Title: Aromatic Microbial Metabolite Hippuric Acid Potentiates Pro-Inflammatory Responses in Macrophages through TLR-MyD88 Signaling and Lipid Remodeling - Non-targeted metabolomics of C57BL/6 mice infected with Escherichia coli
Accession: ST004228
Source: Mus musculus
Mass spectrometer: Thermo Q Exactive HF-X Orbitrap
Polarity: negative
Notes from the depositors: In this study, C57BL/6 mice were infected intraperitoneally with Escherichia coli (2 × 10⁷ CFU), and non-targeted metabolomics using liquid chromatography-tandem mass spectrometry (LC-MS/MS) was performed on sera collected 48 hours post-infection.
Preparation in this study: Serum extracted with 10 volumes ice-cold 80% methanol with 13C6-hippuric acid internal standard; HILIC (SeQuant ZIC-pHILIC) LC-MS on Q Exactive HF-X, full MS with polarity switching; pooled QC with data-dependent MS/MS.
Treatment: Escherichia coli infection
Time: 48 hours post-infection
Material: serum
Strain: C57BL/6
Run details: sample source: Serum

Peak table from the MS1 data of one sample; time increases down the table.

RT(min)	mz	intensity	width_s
10.51	254.9135	4.0e6	19
10.51	374.8471	4.4e5	19
10.51	394.8465	3.9e5	17
10.51	296.8696	3.6e5	21
10.51	308.0577	3.4e5	48
10.51	118.9515	2.8e5	43
10.51	392.8580	2.7e5	18
10.51	332.8909	2.6e5	19
10.53	91.0221	2.1e6	14
10.53	314.8804	1.9e6	21
10.53	289.1156	6.4e5	7
10.53	403.1473	3.0e5	7
10.53	336.8878	2.3e5	21
10.53	276.8953	2.2e5	24
10.54	156.9461	1.1e6	13
10.54	312.8914	9.9e5	26
10.56	234.9139	1.7e6	26
10.56	89.0245	1.2e6	17
10.56	253.9240	2.2e5	30
10.56	294.8806	2.2e5	24
10.56	408.8793	2.1e5	23
10.58	138.0197	2.7e6	6
10.58	116.9285	2.2e6	16
10.58	362.0510	3.0e5	10
10.62	132.0302	2.1e5	10
10.64	78.9591	3.1e6	11
10.64	219.1756	2.9e6	15
10.64	138.0197	2.8e6	15
10.64	252.9245	2.1e6	30
10.64	91.0221	2.0e6	9
10.64	166.0543	1.7e6	61
10.64	101.0608	1.2e6	16
10.64	330.9019	7.5e5	25
10.64	170.9970	5.6e5	42
10.64	265.1480	2.5e5	41
10.66	87.0452	8.5e5	10
10.66	76.9701	5.5e5	25
10.66	348.9124	3.5e5	24
10.66	390.8688	2.6e5	25
10.66	275.8723	2.2e5	30
